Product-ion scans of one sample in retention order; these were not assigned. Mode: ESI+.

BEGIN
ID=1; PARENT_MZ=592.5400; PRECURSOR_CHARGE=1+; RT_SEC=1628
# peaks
    247.203/12
    251.188/14
    253.203/24
    265.219/60
    266.217/21
    321.255/12
    518.508/11
    536.422/14
    574.448/17
    592.539/100
END

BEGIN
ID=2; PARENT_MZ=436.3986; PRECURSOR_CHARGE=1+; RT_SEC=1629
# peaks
    125.000/18
    166.123/9
    177.091/10
    184.073/19
    327.229/6
    328.231/10
    365.203/6
    366.205/37
    380.276/7
    398.309/100
END

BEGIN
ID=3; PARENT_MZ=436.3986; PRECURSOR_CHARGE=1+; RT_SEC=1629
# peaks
    166.076/9
    270.236/5
    365.194/18
    366.189/15
    379.241/15
    380.208/22
    397.309/11
    398.299/39
    418.371/27
    419.362/100
END

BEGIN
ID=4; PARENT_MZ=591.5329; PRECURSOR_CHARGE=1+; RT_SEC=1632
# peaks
    247.199/10
    251.217/12
    253.214/18
    265.204/41
    267.206/6
    279.248/6
    321.227/9
    517.518/11
    535.343/11
    591.540/100
END

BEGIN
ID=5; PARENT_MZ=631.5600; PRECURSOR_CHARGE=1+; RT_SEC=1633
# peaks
    163.110/18
    267.233/21
    268.247/18
    272.204/17
    289.234/23
    290.233/25
    345.270/74
    346.273/100
    347.279/18
    556.559/24
END

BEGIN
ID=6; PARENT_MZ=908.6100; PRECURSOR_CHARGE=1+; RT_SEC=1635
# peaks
    283.035/15
    607.752/11
    648.601/76
    650.574/27
    836.726/10
    872.778/11
    873.657/11
    879.670/56
    890.622/100
    891.710/15
END

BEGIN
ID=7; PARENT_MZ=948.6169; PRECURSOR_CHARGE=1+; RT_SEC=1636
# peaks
    629.657/35
    688.497/18
    801.689/9
    819.625/10
    892.555/9
    904.859/9
    912.658/20
    913.683/25
    930.710/100
    931.744/42
END

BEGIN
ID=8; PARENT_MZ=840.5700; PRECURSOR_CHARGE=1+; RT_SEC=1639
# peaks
    184.027/2
    259.133/3
    653.612/10
    654.620/17
    655.599/100
    822.615/9
END

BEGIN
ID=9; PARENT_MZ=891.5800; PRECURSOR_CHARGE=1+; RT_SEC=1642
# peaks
    629.516/19
    630.570/40
    631.568/100
    632.192/7
    706.610/5
    855.849/7
    856.586/5
    862.575/10
    873.579/46
    874.523/11
END

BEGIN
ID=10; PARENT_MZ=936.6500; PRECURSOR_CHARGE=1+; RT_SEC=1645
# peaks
    676.555/19
    694.420/22
    695.386/27
    732.528/17
    733.537/32
    750.524/60
    751.461/100
    789.550/16
    807.488/27
    901.736/20
END

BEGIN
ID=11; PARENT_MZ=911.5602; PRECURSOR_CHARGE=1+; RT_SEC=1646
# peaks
    282.976/47
    629.583/25
    650.652/2
    651.569/100
    669.587/6
END

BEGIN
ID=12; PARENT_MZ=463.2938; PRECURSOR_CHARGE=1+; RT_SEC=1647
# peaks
    184.073/1
    197.021/1
    327.229/4
    363.206/36
    397.308/1
    409.307/2
    427.318/39
    433.283/4
    445.283/2
    463.294/100
END

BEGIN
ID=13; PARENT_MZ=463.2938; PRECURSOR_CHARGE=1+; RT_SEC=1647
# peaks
    184.000/3
    196.949/5
    363.194/71
    407.235/11
    427.313/100
    433.280/8
    444.432/3
    445.336/19
    463.293/31
END

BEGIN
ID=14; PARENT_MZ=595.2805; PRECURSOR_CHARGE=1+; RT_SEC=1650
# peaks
    183.992/12
    239.171/42
    321.954/29
    356.994/4
    539.380/6
    576.625/4
    577.584/13
    578.254/100
    578.906/2
END

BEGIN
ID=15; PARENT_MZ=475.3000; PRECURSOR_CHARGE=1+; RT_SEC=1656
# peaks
    251.047/13
    305.131/4
    306.132/11
    307.110/46
    361.192/10
    362.196/65
    363.198/100
    418.259/4
    419.227/19
    419.270/13
END

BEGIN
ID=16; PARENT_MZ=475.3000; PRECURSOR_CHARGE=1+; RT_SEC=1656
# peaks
    362.191/3
    363.173/10
    418.285/13
    419.258/100
END

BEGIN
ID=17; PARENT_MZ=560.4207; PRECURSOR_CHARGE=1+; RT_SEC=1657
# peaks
    251.135/15
    417.185/8
    500.295/14
    501.391/15
    504.365/75
    514.402/17
    524.387/16
    525.455/9
    542.394/100
    543.358/45
END

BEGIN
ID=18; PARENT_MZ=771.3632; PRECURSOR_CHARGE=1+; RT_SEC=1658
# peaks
    120.966/4
    184.073/100
    185.077/10
    195.003/50
    313.276/4
    339.290/5
    433.229/4
    459.248/4
    577.516/8
    599.497/3
END

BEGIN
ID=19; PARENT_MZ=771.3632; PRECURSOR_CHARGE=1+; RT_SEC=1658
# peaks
    184.018/39
    194.944/14
    379.309/35
    433.186/20
    459.247/21
    599.510/22
    636.292/14
    736.335/100
    752.858/17
    753.539/49
END

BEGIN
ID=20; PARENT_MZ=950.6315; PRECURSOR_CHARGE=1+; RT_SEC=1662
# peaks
    597.220/7
    653.284/36
    691.376/11
    709.319/100
    747.445/22
    764.827/11
    765.429/98
    803.587/8
    821.369/14
    859.658/6
END

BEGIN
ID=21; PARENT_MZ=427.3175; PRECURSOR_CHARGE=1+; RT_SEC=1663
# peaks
    327.224/100
    345.237/7
    353.243/2
    370.294/4
    371.249/20
    397.316/15
    409.332/24
    427.312/53
END

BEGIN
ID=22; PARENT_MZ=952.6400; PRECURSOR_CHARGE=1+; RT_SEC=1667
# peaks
    654.370/22
    655.311/24
    709.319/11
    710.395/60
    711.373/75
    749.451/22
    765.492/11
    766.477/49
    767.436/100
    823.546/12
END

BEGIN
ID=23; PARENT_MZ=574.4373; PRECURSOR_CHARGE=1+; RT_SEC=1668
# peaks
    319.111/100
    375.184/38
    411.301/9
    445.350/17
    518.370/54
    539.407/12
    546.452/13
    556.467/72
    557.435/27
    574.432/32
END

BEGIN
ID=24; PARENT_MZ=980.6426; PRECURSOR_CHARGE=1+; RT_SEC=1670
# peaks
    259.157/16
    637.448/11
    747.392/15
    785.507/49
    803.530/46
    841.562/91
    859.513/42
    897.655/100
    915.665/19
    931.626/17
END

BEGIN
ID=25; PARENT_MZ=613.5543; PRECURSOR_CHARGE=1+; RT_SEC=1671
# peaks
    203.122/36
    253.157/13
    269.201/100
    271.201/15
    287.206/25
    309.272/24
    327.256/59
    381.329/15
    557.335/45
    595.420/28
END

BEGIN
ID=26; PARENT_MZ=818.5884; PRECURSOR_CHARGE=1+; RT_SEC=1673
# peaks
    184.035/18
    633.636/9
    704.530/3
    782.605/3
    784.625/40
    800.602/100
    801.460/4
END

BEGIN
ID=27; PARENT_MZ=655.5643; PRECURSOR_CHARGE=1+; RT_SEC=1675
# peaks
    201.104/18
    203.108/27
    215.110/17
    267.197/28
    297.209/25
    315.211/19
    341.261/94
    371.267/100
    599.402/26
    655.572/69
END

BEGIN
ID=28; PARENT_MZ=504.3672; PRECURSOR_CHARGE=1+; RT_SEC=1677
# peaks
    108.044/14
    123.117/12
    125.000/68
    184.073/100
    233.154/15
    347.182/14
    348.179/24
    392.203/31
    448.269/33
    486.370/11
END

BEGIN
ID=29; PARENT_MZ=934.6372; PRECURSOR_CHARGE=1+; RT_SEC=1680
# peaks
    527.329/7
    637.370/7
    693.302/31
    731.430/27
    749.403/100
    787.524/13
    805.404/23
    843.568/8
    861.646/5
    899.661/13
END

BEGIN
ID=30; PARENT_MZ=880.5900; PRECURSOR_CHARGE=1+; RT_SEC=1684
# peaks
    184.058/19
    570.311/15
    605.483/40
    607.700/11
    621.566/14
    793.401/11
    845.601/12
    862.535/100
    863.553/30
    880.603/27
END

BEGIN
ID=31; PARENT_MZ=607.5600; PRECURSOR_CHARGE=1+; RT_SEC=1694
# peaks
    247.208/13
    265.231/60
    266.233/62
    267.229/33
    268.231/24
    321.257/14
    322.264/18
    532.551/20
    589.489/27
    607.554/100
END

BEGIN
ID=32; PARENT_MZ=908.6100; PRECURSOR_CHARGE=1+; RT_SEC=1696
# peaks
    283.091/12
    648.546/67
    649.698/11
    652.405/9
    653.700/14
    872.690/11
    873.657/11
    879.673/29
    890.593/100
    891.626/23
END

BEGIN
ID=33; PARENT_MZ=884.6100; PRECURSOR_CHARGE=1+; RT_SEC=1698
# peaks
    184.019/14
    282.951/8
    508.424/23
    624.604/10
    625.571/8
    699.546/7
    848.723/11
    849.663/7
    866.579/100
    867.512/13
END

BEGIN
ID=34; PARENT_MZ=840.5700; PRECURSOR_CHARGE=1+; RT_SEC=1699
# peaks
    184.022/5
    620.439/3
    627.568/8
    653.601/8
    654.624/12
    655.592/100
    656.320/4
    660.447/5
    804.602/5
    822.616/25
END

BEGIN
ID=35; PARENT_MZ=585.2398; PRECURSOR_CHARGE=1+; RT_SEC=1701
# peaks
    211.143/25
    298.265/2
    339.973/16
    529.424/3
    566.594/4
    568.132/100
    568.872/3
END

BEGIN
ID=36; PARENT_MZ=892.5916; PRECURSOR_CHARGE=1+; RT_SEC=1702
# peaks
    184.073/100
    219.103/10
    259.169/18
    267.122/79
    323.185/37
    427.138/16
    483.204/12
    577.242/27
    633.304/14
    689.365/10
END

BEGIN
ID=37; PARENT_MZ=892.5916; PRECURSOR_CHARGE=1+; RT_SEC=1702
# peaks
    501.178/36
    557.270/37
    651.254/32
    689.371/33
    707.344/100
    745.429/58
    763.422/97
    801.490/27
    819.451/50
    857.597/16
END

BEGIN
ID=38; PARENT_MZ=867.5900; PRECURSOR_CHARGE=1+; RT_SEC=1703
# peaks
    183.981/15
    607.632/8
    654.677/9
    656.582/40
    682.677/22
    729.484/8
    769.621/10
    831.677/12
    849.581/100
    850.471/11
END

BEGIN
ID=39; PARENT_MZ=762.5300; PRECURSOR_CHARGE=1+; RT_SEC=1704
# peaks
    184.015/35
    184.992/4
    339.235/3
    424.255/3
    480.305/3
    523.372/2
    577.534/100
    578.472/2
    621.546/4
    744.607/11
END

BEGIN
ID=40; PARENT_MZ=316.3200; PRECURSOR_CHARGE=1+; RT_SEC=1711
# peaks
    106.079/38
    217.239/5
    255.261/6
    256.294/5
    260.221/12
    270.212/51
    287.350/9
    297.312/9
    298.252/100
    299.193/6
END

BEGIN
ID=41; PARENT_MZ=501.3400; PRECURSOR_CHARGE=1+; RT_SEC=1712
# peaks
    443.305/14
    444.292/100
    445.272/80
END

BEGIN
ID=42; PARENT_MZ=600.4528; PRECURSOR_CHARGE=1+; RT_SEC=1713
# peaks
    95.086/4
    102.128/100
    313.272/3
    314.278/3
    432.236/2
    487.297/5
    488.300/14
    543.361/2
    544.362/11
END

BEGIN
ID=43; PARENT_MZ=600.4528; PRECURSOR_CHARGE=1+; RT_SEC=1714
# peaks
    203.136/5
    269.209/7
    313.254/100
    314.245/53
    488.307/5
    543.374/32
    544.385/82
    581.862/5
    582.486/18
    583.408/17
END

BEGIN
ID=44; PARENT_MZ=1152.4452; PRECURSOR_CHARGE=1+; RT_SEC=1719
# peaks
    269.319/17
    286.311/42
    287.262/19
    605.665/23
    606.700/100
    627.640/24
    653.632/28
    1133.903/26
    1134.818/57
    1135.507/19
END

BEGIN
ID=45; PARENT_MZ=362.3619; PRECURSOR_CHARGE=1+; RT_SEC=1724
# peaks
    99.981/4
    115.924/5
    174.089/4
    224.185/4
    251.046/100
    300.674/4
    307.108/79
    327.228/8
END

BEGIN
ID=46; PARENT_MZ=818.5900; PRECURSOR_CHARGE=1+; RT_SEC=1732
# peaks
    184.034/17
    633.600/9
    676.482/4
    782.618/2
    784.645/44
    800.619/100
END

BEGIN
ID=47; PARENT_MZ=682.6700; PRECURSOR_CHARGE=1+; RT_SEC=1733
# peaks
    184.029/21
    264.259/39
    364.285/27
    458.469/17
    502.535/49
    520.581/16
    548.503/34
    626.452/52
    664.562/100
    665.514/75
END

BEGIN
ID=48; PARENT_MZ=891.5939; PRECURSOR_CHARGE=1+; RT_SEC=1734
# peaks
    539.365/11
    607.337/17
    630.680/10
    631.591/100
    705.660/11
    706.692/79
    855.642/11
    856.665/16
    873.647/79
    874.552/16
END

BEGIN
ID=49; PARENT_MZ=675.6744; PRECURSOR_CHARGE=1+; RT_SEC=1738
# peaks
    184.073/100
    185.077/22
    186.077/10
    221.796/3
    262.298/3
    299.877/3
    338.341/7
    495.361/3
    532.130/3
    532.865/3
END

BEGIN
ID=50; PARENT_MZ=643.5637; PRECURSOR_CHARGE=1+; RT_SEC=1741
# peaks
    191.106/19
    267.210/21
    285.204/41
    341.282/76
    359.274/100
    520.335/20
    587.423/23
    625.506/42
    626.429/28
    643.573/87
END

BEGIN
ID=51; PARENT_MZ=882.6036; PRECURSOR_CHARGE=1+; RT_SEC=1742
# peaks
    184.046/24
    544.438/26
    607.612/12
    621.728/16
    622.639/32
    627.565/14
    847.474/20
    864.613/100
    865.653/17
    867.199/13
END

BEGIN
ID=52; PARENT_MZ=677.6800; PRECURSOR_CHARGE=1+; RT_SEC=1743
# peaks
    184.005/36
    185.015/7
    321.291/5
    322.288/5
    338.306/54
    339.324/100
    340.310/55
    621.385/9
    659.494/5
    660.445/6
END

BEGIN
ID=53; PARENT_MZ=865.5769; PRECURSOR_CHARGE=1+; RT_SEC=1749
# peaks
    605.555/21
    654.625/11
    679.579/10
    680.582/100
    767.652/6
    809.545/5
    829.465/5
    847.521/59
    848.444/12
    856.334/5
END

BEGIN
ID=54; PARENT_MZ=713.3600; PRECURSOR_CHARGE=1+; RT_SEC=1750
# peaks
    393.197/2
    577.598/4
    578.453/17
    579.432/34
    650.278/9
    657.383/5
    678.326/5
    694.622/2
    696.196/100
    696.844/2
END

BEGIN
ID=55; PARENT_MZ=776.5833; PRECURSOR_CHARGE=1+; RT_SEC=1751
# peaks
    184.018/45
    577.528/5
    591.563/74
    758.596/100
    759.277/4
END

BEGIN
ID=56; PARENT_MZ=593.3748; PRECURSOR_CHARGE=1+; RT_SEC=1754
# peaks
    265.175/9
    266.269/11
    459.260/10
    519.356/13
    536.398/14
    537.338/100
    547.492/23
    575.466/53
    576.340/8
    584.882/19
END

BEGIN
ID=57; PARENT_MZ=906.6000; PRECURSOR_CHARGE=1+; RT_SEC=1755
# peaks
    568.384/9
    624.515/7
    646.596/32
    721.547/14
    777.029/7
    821.630/8
    862.494/7
    870.703/13
    888.571/100
    889.641/13
END

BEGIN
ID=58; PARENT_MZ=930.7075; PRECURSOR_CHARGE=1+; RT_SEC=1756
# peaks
    299.064/10
    637.595/9
    638.532/27
    659.409/7
    670.642/7
    870.962/7
    874.590/13
    894.867/8
    912.675/100
    913.741/10
END

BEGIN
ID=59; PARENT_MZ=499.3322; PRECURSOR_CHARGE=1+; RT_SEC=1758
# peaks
    331.145/4
    387.208/37
    443.270/100
    499.333/81
END

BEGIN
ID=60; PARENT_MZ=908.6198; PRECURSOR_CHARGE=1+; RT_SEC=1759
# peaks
    255.188/15
    283.004/38
    570.467/23
    647.599/18
    648.560/100
    650.531/15
    872.679/12
    873.886/15
    890.646/93
    891.767/27
END

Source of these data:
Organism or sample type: Homo sapiens
Instrument: LTQ Orbitrap Velos
Preparation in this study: Lipids extracted from infected cells; LC-MS on LTQ Orbitrap Velos in positive ionization mode.
Strain: 2B4
Dose: MOI 5
Time: 72 h post-infection
Method: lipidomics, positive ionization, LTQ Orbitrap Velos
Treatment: mock infection
Material: cells
Project: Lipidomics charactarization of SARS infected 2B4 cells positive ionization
